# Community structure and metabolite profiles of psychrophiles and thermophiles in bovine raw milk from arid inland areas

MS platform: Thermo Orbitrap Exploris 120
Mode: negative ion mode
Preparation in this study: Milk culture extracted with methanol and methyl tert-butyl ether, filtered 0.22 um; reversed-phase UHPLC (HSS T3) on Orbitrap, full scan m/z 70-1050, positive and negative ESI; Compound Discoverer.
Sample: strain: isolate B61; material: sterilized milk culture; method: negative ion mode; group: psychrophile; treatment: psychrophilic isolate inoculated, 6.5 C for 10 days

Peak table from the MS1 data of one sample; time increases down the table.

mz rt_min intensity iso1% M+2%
455.2326 7.34 1.9e5 - -
327.2911 7.34 1.7e5 - -
626.4842 7.34 1.6e5 - -
101.9340 7.34 1.4e5 - -
397.3691 7.34 1.3e5 - -
942.7831 7.34 1.3e5 - -
537.4898 7.34 1.1e5 - -
657.1936 7.34 1.0e5 - -
884.6038 7.34 1.9e5 - -
213.9642 7.34 1.3e5 - -
958.7435 7.34 1.3e5 - -
814.5531 7.35 1.8e5 - -
933.7345 7.35 1.5e5 - -
100.9261 7.35 1.4e5 - -
897.5638 7.35 1.4e5 - -
930.5546 7.35 9.8e4 - -
632.1713 7.35 1.6e5 - -
606.4857 7.35 1.2e5 - -
339.3269 7.35 1.1e5 - -
822.3705 7.36 1.6e5 - -
962.6104 7.36 1.3e5 - -
688.5218 7.36 1.5e5 - -
511.0973 7.36 1.3e5 - -
715.1298 7.36 1.2e5 - -
406.3072 7.36 1.2e5 - -
622.1931 7.37 1.4e5 - -
450.3663 7.37 1.3e5 - -
449.8635 7.37 1.3e5 - -
459.3277 7.37 1.1e5 - -
694.5420 7.37 1.1e5 - -
908.7071 7.37 1.1e5 - -
624.2597 7.37 1.0e5 - -
556.4958 7.37 1.8e5 - -
439.2135 7.37 1.8e5 - -
873.4607 7.37 1.5e5 - -
579.0346 7.37 1.5e5 - -
906.5450 7.37 1.5e5 - -
710.1689 7.37 1.4e5 - -
705.5020 7.37 1.3e5 - -
405.0900 7.37 1.1e5 - -
